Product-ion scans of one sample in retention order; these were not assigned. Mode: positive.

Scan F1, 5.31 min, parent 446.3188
{"ions": [[364.313, 100], [365.316, 24], [378.294, 10], [148.074, 8], [446.319, 5], [116.044, 5]]}

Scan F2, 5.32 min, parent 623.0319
{"ions": [[623.031, 100], [605.275, 49], [540.004, 39], [545.253, 37], [621.307, 22], [606.278, 21], [546.257, 14], [477.986, 13], [535.268, 12], [573.248, 10]]}

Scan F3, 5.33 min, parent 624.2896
{"ions": [[622.029, 100], [540.004, 13], [545.253, 11], [605.275, 8], [477.985, 5], [546.257, 4]]}

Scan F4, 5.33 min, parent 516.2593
{"ions": [[434.253, 100], [398.275, 86], [436.251, 64], [435.256, 26], [400.273, 25], [399.279, 22], [480.282, 14], [437.253, 10], [516.259, 9], [362.297, 9]]}

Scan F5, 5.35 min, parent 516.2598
{"ions": [[398.276, 100], [434.254, 94], [436.251, 59], [400.273, 27], [399.279, 24], [435.258, 22], [480.281, 20], [362.297, 10], [437.254, 9], [516.258, 7]]}

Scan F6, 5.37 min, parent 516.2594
{"ions": [[398.276, 100], [434.253, 66], [436.251, 41], [400.274, 27], [399.279, 25], [435.257, 16], [480.282, 14], [362.297, 11], [437.256, 8], [516.257, 5]]}

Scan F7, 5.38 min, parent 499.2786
{"ions": [[400.274, 100], [436.250, 82], [398.276, 58], [428.271, 41], [401.277, 41], [464.246, 39], [399.281, 33], [437.253, 30], [162.091, 29], [438.249, 25]]}

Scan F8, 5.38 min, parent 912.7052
{"ions": [[912.707, 100], [616.394, 5], [510.393, 4], [262.128, 4], [376.206, 3], [489.288, 3], [104.079, 3], [617.396, 2], [672.518, 2], [785.604, 2]]}

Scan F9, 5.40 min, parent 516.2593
{"ions": [[398.276, 100], [400.274, 30], [399.279, 24], [362.297, 16], [480.282, 14], [434.255, 12], [436.251, 8], [401.276, 5], [481.283, 5], [482.281, 4]]}

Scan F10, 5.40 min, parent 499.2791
{"ions": [[400.274, 100], [398.275, 70], [428.272, 49], [401.276, 43], [399.279, 30], [399.188, 25], [172.863, 24], [362.298, 23], [426.272, 21], [436.248, 19]]}

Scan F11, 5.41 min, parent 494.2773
{"ions": [[398.276, 100], [426.272, 40], [400.274, 33], [399.279, 22], [362.299, 12], [162.091, 11], [491.380, 11], [427.274, 10], [428.269, 9], [458.296, 7]]}

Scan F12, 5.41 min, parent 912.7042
{"ions": [[912.706, 100], [262.130, 7], [616.392, 6], [489.290, 4], [617.396, 3], [785.606, 3], [510.390, 3], [558.449, 2], [376.198, 2], [480.282, 2]]}

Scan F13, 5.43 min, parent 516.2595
{"ions": [[398.276, 100], [400.274, 30], [399.279, 24], [480.282, 16], [362.298, 15], [482.279, 6], [401.276, 5], [481.283, 5], [363.302, 4]]}

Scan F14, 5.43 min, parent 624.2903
{"ions": [[622.028, 100], [540.004, 11], [477.985, 5]]}

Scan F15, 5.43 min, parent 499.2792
{"ions": [[400.272, 100], [398.275, 54], [428.270, 37], [401.276, 35], [426.272, 27], [399.187, 23], [399.282, 22], [374.223, 16], [162.091, 15], [362.297, 15]]}

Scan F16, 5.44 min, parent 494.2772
{"ions": [[398.276, 100], [426.272, 41], [400.273, 31], [399.279, 19], [162.090, 12], [428.270, 12], [427.274, 11], [362.297, 10], [491.378, 9], [458.302, 8]]}

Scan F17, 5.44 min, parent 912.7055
{"ions": [[912.706, 100], [262.126, 5], [616.396, 4], [489.288, 4], [376.205, 3], [437.188, 2], [263.130, 2], [510.388, 2], [104.081, 2], [672.514, 2]]}

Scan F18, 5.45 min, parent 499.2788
{"ions": [[400.273, 100], [398.276, 72], [172.863, 42], [428.268, 42], [364.315, 29], [401.277, 28], [374.224, 28], [399.187, 26], [427.272, 23], [496.392, 22]]}

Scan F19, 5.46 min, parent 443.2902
{"ions": [[441.358, 100], [187.055, 39], [105.041, 28], [364.314, 18], [121.075, 16], [109.073, 14], [171.062, 14], [119.059, 13], [163.102, 13], [147.095, 12]]}

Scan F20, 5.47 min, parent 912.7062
{"ions": [[912.706, 100], [616.395, 5], [376.201, 5], [489.291, 4], [785.600, 3], [437.190, 3], [262.128, 3], [510.391, 2], [617.394, 2], [104.079, 2]]}

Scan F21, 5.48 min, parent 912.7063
{"ions": [[912.705, 100], [262.127, 5], [616.393, 5], [489.293, 4], [376.198, 4], [672.523, 2], [639.275, 2], [617.395, 2], [352.163, 2], [437.185, 2]]}

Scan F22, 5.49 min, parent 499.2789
{"ions": [[364.314, 100], [400.275, 77], [378.330, 54], [398.278, 52], [459.320, 41], [374.221, 41], [460.334, 34], [365.318, 33], [331.127, 29], [428.269, 29]]}

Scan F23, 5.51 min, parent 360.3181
{"ions": [[105.041, 100], [360.318, 29], [122.070, 15], [106.045, 9], [256.249, 6]]}

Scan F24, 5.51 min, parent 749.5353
{"ions": [[313.202, 100], [381.270, 60], [245.138, 60], [749.534, 51], [617.453, 49], [481.325, 42], [549.389, 36], [297.172, 36], [746.684, 30], [229.102, 29]]}

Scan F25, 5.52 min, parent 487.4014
{"ions": [[487.403, 100], [179.050, 13], [210.094, 11], [164.086, 10], [105.041, 10], [484.391, 8], [485.392, 5], [364.318, 4], [137.036, 4], [366.324, 4]]}

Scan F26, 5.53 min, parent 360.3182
{"ions": [[105.041, 100], [360.318, 26], [122.070, 18], [106.045, 9], [256.250, 5]]}

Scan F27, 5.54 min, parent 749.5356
{"ions": [[313.202, 100], [749.533, 67], [549.385, 61], [245.138, 60], [381.270, 43], [229.104, 42], [747.514, 38], [746.685, 35], [329.202, 28], [261.133, 28]]}

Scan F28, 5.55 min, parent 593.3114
{"ions": [[593.312, 100], [551.265, 58], [552.266, 24], [533.251, 17], [534.256, 9], [210.132, 9], [575.296, 7], [550.252, 6], [591.287, 5], [590.467, 5]]}

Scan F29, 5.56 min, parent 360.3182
{"ions": [[105.041, 100], [360.318, 25], [122.070, 17], [106.045, 9]]}

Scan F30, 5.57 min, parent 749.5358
{"ions": [[313.202, 100], [245.136, 77], [749.532, 53], [229.104, 53], [329.199, 41], [177.067, 41], [381.270, 41], [481.326, 40], [746.693, 37], [617.460, 36]]}

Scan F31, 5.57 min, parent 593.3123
{"ions": [[593.311, 100], [551.262, 60], [210.132, 24], [533.254, 19], [552.268, 18], [534.255, 9], [575.302, 8], [590.486, 8], [591.429, 7], [550.258, 6]]}

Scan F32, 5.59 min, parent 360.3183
{"ions": [[105.041, 100], [360.318, 28], [122.070, 20], [106.045, 10], [256.250, 4]]}

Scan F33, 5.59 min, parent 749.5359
{"ions": [[245.138, 100], [313.203, 78], [749.536, 71], [229.106, 66], [747.692, 60], [177.069, 57], [481.332, 43], [160.062, 42], [381.268, 41], [329.198, 39]]}

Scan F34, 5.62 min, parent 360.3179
{"ions": [[105.041, 100], [360.317, 20], [122.070, 14], [106.045, 9], [256.249, 5]]}

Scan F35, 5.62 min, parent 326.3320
{"ions": [[326.332, 100], [256.250, 45], [257.253, 9], [88.044, 3], [158.132, 3]]}

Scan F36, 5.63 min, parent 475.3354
{"ions": [[475.335, 100], [433.286, 11], [109.073, 8], [378.327, 7], [105.041, 6], [473.357, 6], [473.397, 5], [95.056, 4], [121.075, 3], [406.321, 3]]}

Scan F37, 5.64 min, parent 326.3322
{"ions": [[326.332, 100], [256.250, 48], [257.253, 9], [102.063, 4], [88.044, 3]]}

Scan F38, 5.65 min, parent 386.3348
{"ions": [[105.042, 100], [386.334, 36], [122.070, 22], [106.045, 11], [148.052, 5]]}

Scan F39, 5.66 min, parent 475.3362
{"ions": [[475.336, 100], [105.041, 11], [433.292, 7], [181.065, 4], [473.386, 4], [378.325, 2], [472.334, 2], [135.093, 2], [121.072, 2], [254.197, 2]]}

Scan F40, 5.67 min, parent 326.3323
{"ions": [[326.332, 100], [256.250, 52], [257.253, 10], [102.062, 3], [88.045, 3]]}

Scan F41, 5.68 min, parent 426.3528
{"ions": [[366.329, 100], [394.325, 37], [367.332, 26], [395.329, 9], [162.090, 9], [368.334, 4]]}

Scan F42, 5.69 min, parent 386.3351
{"ions": [[105.041, 100], [386.335, 30], [122.071, 23], [106.045, 7], [148.053, 4]]}

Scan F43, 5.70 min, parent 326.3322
{"ions": [[326.332, 100], [256.250, 48], [257.253, 8], [88.044, 3], [102.063, 3]]}

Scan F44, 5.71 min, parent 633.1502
{"ions": [[633.150, 100], [357.061, 17], [355.062, 10], [223.047, 10], [356.062, 9], [299.051, 7], [301.048, 6], [286.997, 5], [225.041, 5], [358.059, 5]]}

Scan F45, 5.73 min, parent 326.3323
{"ions": [[326.332, 100], [256.250, 49], [257.253, 8], [88.045, 3], [102.063, 2]]}

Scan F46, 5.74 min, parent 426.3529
{"ions": [[366.329, 100], [394.325, 36], [367.332, 25], [395.329, 9], [162.091, 8], [102.062, 6]]}

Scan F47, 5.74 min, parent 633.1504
{"ions": [[633.150, 100], [357.059, 17], [355.062, 9], [356.062, 8], [223.047, 7], [301.049, 7], [225.045, 5], [299.050, 4], [284.998, 4], [358.059, 4]]}

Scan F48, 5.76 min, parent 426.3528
{"ions": [[366.329, 100], [394.325, 38], [367.333, 27], [395.329, 10], [162.091, 9], [102.062, 5]]}

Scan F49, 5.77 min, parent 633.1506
{"ions": [[633.150, 100], [357.060, 13], [223.047, 8], [355.061, 8], [301.049, 6], [356.063, 6], [299.051, 6], [254.234, 6], [286.996, 6], [300.052, 4]]}

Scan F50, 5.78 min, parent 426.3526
{"ions": [[366.329, 100], [394.326, 34], [367.333, 27], [395.329, 11], [162.091, 8], [102.062, 5]]}

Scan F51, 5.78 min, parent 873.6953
{"ions": [[448.335, 100], [366.328, 53], [449.338, 27], [367.333, 11], [450.340, 4]]}

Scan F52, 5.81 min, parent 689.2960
{"ions": [[563.300, 100], [564.305, 35], [630.284, 13], [645.306, 12], [565.306, 10], [585.285, 9], [521.253, 9], [614.284, 8], [689.292, 8], [613.281, 7]]}

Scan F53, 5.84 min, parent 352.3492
{"ions": [[352.349, 100], [88.082, 13], [170.132, 12], [156.116, 10], [184.150, 9], [198.168, 9], [71.051, 6], [212.184, 6], [282.267, 6], [226.201, 6]]}

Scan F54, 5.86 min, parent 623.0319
{"ions": [[623.032, 100], [540.004, 79], [477.985, 31], [558.016, 26], [393.964, 17], [475.990, 17], [455.983, 14], [413.971, 11], [331.945, 9], [415.967, 9]]}

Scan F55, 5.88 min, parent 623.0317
{"ions": [[623.032, 100], [540.004, 72], [477.985, 25], [558.015, 21], [475.990, 15], [393.964, 15], [455.983, 13], [413.971, 9], [541.007, 9], [415.967, 9]]}

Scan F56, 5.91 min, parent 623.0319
{"ions": [[623.032, 100], [540.004, 77], [477.986, 29], [558.015, 23], [475.990, 16], [393.964, 16], [455.983, 13], [415.966, 11], [413.972, 10], [541.007, 9]]}

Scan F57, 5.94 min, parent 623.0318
{"ions": [[623.032, 100], [540.005, 75], [477.986, 28], [558.016, 24], [393.964, 16], [475.991, 15], [455.983, 13], [413.971, 11], [415.967, 9], [541.008, 9]]}

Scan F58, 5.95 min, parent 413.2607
{"ions": [[413.260, 100], [301.130, 71], [188.996, 25], [170.985, 12], [302.131, 10], [324.352, 9], [105.041, 8], [159.095, 8], [119.059, 6], [145.079, 5]]}

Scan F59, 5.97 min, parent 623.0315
{"ions": [[623.031, 100], [540.004, 80], [477.985, 30], [558.015, 25], [393.963, 16], [475.990, 16], [455.983, 15], [415.967, 11], [413.971, 10], [331.945, 9]]}

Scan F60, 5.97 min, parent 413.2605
{"ions": [[413.260, 100], [301.129, 54], [188.997, 18], [105.042, 12], [302.135, 11], [145.077, 10], [324.352, 8], [352.351, 6], [143.060, 6], [133.075, 6]]}

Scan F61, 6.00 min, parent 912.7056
{"ions": [[912.705, 100], [262.129, 5], [616.394, 5], [489.290, 3], [376.202, 2], [785.606, 2], [617.396, 2], [672.520, 2], [479.270, 1], [352.166, 1]]}

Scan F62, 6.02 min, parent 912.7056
{"ions": [[912.705, 100], [616.392, 6], [262.129, 5], [489.290, 4], [376.202, 3], [785.604, 2], [672.522, 2], [617.395, 1], [639.285, 1], [579.260, 1]]}

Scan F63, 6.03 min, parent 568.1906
{"ions": [[237.064, 100], [299.050, 94], [355.061, 62], [223.048, 37], [284.999, 30], [225.027, 25], [356.062, 24], [238.065, 23], [281.040, 23], [300.051, 21]]}

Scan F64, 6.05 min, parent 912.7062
{"ions": [[912.705, 100], [262.128, 6], [616.393, 5], [489.291, 4], [376.202, 3], [785.603, 2], [672.520, 2], [617.396, 2], [639.283, 2], [885.557, 1]]}

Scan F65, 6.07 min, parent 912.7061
{"ions": [[912.705, 100], [262.128, 7], [616.394, 6], [489.292, 4], [376.202, 3], [672.520, 2], [785.602, 2], [617.397, 2], [639.281, 2], [490.294, 1]]}

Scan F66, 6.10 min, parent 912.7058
{"ions": [[912.705, 100], [262.128, 5], [616.393, 5], [489.290, 3], [376.203, 3], [672.516, 2], [617.397, 2], [785.605, 2], [639.281, 1], [352.164, 1]]}

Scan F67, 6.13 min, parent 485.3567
{"ions": [[485.357, 100], [364.315, 2], [483.341, 2], [365.316, 2], [105.041, 1], [123.015, 1], [200.126, 1], [423.317, 1], [235.116, 1], [109.071, 1]]}

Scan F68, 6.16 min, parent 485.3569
{"ions": [[485.357, 100], [364.315, 2], [483.340, 2], [200.124, 2], [105.040, 1], [209.065, 1], [123.016, 1], [107.056, 1], [135.058, 1], [428.311, 1]]}

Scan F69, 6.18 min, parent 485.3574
{"ions": [[485.357, 100], [364.308, 4], [483.330, 3], [366.325, 2], [201.037, 2], [423.317, 2], [200.125, 2], [212.127, 1], [482.451, 1], [121.039, 1]]}

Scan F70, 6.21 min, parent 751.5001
{"ions": [[751.499, 100], [495.290, 67], [496.294, 17], [497.294, 4], [311.249, 4]]}

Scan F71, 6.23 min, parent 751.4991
{"ions": [[751.499, 100], [495.290, 64], [496.294, 17], [311.247, 4], [497.295, 3]]}

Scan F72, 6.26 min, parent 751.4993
{"ions": [[751.499, 100], [495.290, 70], [496.294, 20], [311.248, 5], [497.294, 4]]}

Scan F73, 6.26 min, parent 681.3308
{"ions": [[681.329, 100], [573.285, 86], [607.291, 67], [649.302, 65], [661.339, 55], [563.300, 49], [679.350, 36], [574.289, 34], [593.312, 31], [608.295, 30]]}

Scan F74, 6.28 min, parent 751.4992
{"ions": [[751.498, 100], [495.290, 65], [496.292, 16], [311.247, 4], [497.293, 4]]}

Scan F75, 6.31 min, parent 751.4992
{"ions": [[751.499, 100], [495.290, 70], [496.293, 19], [311.248, 5], [497.296, 3]]}

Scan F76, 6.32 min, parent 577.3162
{"ions": [[577.316, 100], [535.269, 56], [536.272, 21], [507.273, 6], [537.274, 4], [534.260, 3], [575.301, 3], [533.254, 3], [549.322, 2]]}

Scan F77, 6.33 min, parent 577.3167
{"ions": [[577.316, 100], [535.269, 64], [536.272, 24], [507.274, 7], [537.275, 5], [534.260, 3], [447.214, 3], [549.321, 3]]}

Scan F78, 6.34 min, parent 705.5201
{"ions": [[705.519, 100], [703.311, 7], [343.189, 4], [703.507, 3], [569.428, 3], [355.061, 2], [616.296, 2], [615.296, 2], [356.060, 1], [671.281, 1]]}

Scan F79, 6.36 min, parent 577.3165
{"ions": [[577.317, 100], [535.269, 82], [536.272, 31], [507.273, 10], [537.275, 6], [435.250, 4], [447.214, 4], [508.276, 4]]}

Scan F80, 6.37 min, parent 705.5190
{"ions": [[705.519, 100], [703.315, 5], [343.191, 4], [569.430, 3], [622.345, 3], [703.509, 3], [570.427, 2], [594.322, 1], [702.538, 1], [671.280, 1]]}

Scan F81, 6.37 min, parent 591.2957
{"ions": [[503.241, 100], [563.300, 97], [210.131, 46], [521.254, 46], [591.295, 44], [549.251, 44], [504.245, 41], [564.305, 39], [550.251, 16], [522.255, 15]]}

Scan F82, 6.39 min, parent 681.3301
{"ions": [[649.302, 100], [681.330, 77], [607.291, 77], [276.110, 56], [563.300, 55], [248.114, 54], [650.306, 51], [403.216, 32], [608.294, 31], [503.241, 28]]}

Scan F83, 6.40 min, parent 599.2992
{"ions": [[599.299, 100], [557.251, 42], [558.256, 15], [559.258, 3], [539.239, 2], [513.256, 2]]}

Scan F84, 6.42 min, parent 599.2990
{"ions": [[599.299, 100], [557.250, 44], [558.253, 16], [513.257, 3], [559.257, 3], [539.238, 2]]}

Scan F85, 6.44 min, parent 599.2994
{"ions": [[599.299, 100], [557.251, 37], [558.254, 15], [559.255, 3], [513.261, 3], [539.244, 3], [133.078, 2], [107.057, 2], [597.420, 2]]}

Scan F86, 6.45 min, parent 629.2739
{"ions": [[629.274, 100], [587.225, 42], [588.230, 18], [355.058, 11], [627.452, 10], [254.232, 9], [499.239, 9], [299.051, 9], [356.060, 7], [133.075, 7]]}

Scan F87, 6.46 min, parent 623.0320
{"ions": [[623.032, 100], [540.004, 76], [477.985, 27], [558.015, 24], [393.964, 16], [475.989, 14], [455.983, 13], [541.008, 9], [415.968, 9], [413.971, 9]]}

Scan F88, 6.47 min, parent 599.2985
{"ions": [[599.298, 100], [557.250, 36], [558.255, 17], [559.257, 3], [513.263, 3], [539.241, 2]]}

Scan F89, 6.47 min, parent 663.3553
{"ions": [[663.355, 100], [577.317, 60], [535.270, 30], [578.319, 23], [575.301, 11], [621.308, 11], [536.272, 9], [622.311, 6], [576.302, 5], [579.322, 4]]}

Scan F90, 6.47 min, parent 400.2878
{"ions": [[364.314, 100], [365.316, 25]]}

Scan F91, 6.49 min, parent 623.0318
{"ions": [[623.032, 100], [540.004, 71], [477.986, 27], [558.015, 24], [393.964, 16], [475.989, 14], [455.982, 13], [415.967, 10], [413.970, 9], [541.007, 8]]}

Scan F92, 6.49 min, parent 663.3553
{"ions": [[663.355, 100], [577.317, 58], [535.268, 28], [578.318, 24], [575.301, 12], [621.307, 12], [536.272, 9], [576.304, 7], [579.326, 4], [622.308, 4]]}

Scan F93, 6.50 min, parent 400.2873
{"ions": [[364.313, 100], [365.316, 23]]}

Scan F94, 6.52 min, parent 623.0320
{"ions": [[623.032, 100], [540.004, 80], [477.986, 30], [558.015, 26], [393.964, 17], [455.983, 16], [475.990, 15], [413.971, 10], [415.967, 10], [541.007, 9]]}

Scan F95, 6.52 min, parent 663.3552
{"ions": [[663.356, 100], [577.316, 69], [535.268, 29], [578.319, 28], [575.301, 15], [621.309, 15], [536.274, 11], [579.324, 6], [576.306, 5], [533.250, 5]]}

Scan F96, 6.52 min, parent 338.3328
{"ions": [[121.074, 100], [95.055, 73], [135.093, 72], [97.037, 70], [338.329, 68], [109.073, 67], [107.056, 65], [83.053, 51], [93.039, 51], [114.063, 50]]}

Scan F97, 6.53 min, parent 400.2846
{"ions": [[364.313, 100], [365.318, 18], [164.084, 5]]}

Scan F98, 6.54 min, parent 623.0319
{"ions": [[623.032, 100], [540.004, 77], [477.986, 29], [558.016, 27], [393.963, 16], [475.990, 16], [455.983, 14], [415.967, 10], [413.971, 10], [541.007, 8]]}

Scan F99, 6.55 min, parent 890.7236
{"ions": [[210.132, 100], [312.170, 18], [211.135, 13], [456.345, 7], [484.337, 6], [611.444, 6], [385.264, 6], [738.548, 4]]}

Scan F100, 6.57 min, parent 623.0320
{"ions": [[623.031, 100], [540.004, 76], [477.985, 28], [558.016, 23], [475.990, 15], [393.964, 15], [455.983, 12], [415.967, 10], [413.971, 9], [541.006, 9]]}

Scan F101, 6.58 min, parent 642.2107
{"ions": [[355.062, 100], [237.064, 82], [299.051, 44], [356.062, 38], [284.998, 31], [223.047, 25], [359.021, 24], [640.445, 24], [357.059, 20], [238.065, 19]]}

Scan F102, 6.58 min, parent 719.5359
{"ions": [[719.536, 100], [245.136, 6], [717.520, 5], [343.190, 4], [583.446, 3], [105.041, 3], [449.337, 2], [585.460, 2], [716.559, 2], [716.710, 2]]}

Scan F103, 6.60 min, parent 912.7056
{"ions": [[912.706, 100], [616.394, 5], [262.129, 5], [489.289, 3], [376.202, 3], [672.520, 2], [617.397, 2], [885.558, 2], [785.605, 2], [786.607, 1]]}

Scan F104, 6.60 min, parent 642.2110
{"ions": [[355.062, 100], [237.064, 87], [299.050, 51], [284.998, 37], [356.062, 33], [359.021, 27], [223.048, 26], [640.446, 26], [357.060, 21], [238.066, 19]]}

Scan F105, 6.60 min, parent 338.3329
{"ions": [[167.973, 100], [135.091, 10], [83.054, 10], [114.064, 9], [168.972, 9], [97.071, 8], [169.970, 8], [107.057, 8], [111.053, 7], [338.330, 7]]}

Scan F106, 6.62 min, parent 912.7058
{"ions": [[912.705, 100], [262.129, 7], [616.396, 6], [489.290, 4], [376.204, 4], [672.517, 3], [785.604, 2], [639.279, 2], [617.396, 2], [479.270, 2]]}

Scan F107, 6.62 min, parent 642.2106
{"ions": [[355.062, 100], [237.064, 76], [299.051, 53], [284.998, 39], [356.063, 36], [359.021, 26], [223.048, 24], [640.445, 24], [357.060, 22], [238.065, 18]]}

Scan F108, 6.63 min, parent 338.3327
{"ions": [[167.972, 100], [169.968, 16], [168.975, 13], [97.072, 9], [83.054, 7], [135.092, 7], [121.075, 6], [93.040, 6], [107.057, 6], [303.293, 6]]}

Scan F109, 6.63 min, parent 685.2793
{"ions": [[667.268, 100], [607.246, 48], [668.273, 46], [669.269, 43], [276.110, 36], [248.113, 32], [608.249, 24], [685.280, 24], [403.217, 21], [635.244, 20]]}

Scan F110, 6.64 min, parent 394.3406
{"ions": [[394.340, 100], [134.071, 11], [323.250, 3], [322.242, 2], [135.075, 1], [324.256, 1]]}

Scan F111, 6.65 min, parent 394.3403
{"ions": [[394.340, 100], [134.072, 14], [323.250, 3], [322.243, 2], [135.075, 1], [324.255, 1]]}

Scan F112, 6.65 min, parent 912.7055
{"ions": [[912.705, 100], [262.128, 6], [616.395, 6], [489.290, 4], [376.202, 2], [617.397, 2], [672.516, 2], [639.282, 2], [785.606, 2], [885.557, 2]]}

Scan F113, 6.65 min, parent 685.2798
{"ions": [[667.269, 100], [607.247, 46], [668.272, 37], [669.268, 36], [276.110, 27], [248.114, 27], [608.249, 19], [403.216, 18], [609.246, 16], [685.280, 16]]}

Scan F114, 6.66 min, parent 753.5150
{"ions": [[753.515, 100], [495.290, 59], [496.295, 17], [497.302, 11], [750.518, 11], [311.249, 6], [751.528, 5]]}

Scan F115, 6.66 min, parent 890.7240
{"ions": [[210.131, 100], [312.170, 17], [211.135, 14], [385.261, 5]]}

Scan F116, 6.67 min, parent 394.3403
{"ions": [[394.340, 100], [134.072, 15], [323.250, 3], [322.243, 2], [135.075, 1], [324.254, 1]]}

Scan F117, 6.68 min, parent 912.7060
{"ions": [[912.705, 100], [262.127, 6], [616.391, 5], [489.289, 5], [376.203, 3], [672.518, 2], [785.604, 2], [639.282, 2], [617.395, 2], [558.448, 2]]}

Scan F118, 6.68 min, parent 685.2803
{"ions": [[667.269, 100], [668.270, 50], [607.247, 47], [669.268, 39], [276.111, 39], [248.114, 37], [403.217, 26], [685.279, 25], [608.249, 20], [635.242, 19]]}

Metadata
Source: Moorena bouillonii
Mass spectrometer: impact HD
Study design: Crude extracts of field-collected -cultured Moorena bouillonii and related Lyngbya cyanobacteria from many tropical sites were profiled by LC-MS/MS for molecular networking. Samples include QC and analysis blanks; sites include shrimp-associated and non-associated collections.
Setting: Saipan
Extract: dichloromethane-methanol (2:1)
Latitude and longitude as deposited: 15.16 N, 145.76 E
Shrimp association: shrimp
Material: cyanobacterial biomass
Project: Moorena bouillonii extracts
Tags: Cyanobacterium, Moorena bouillonii
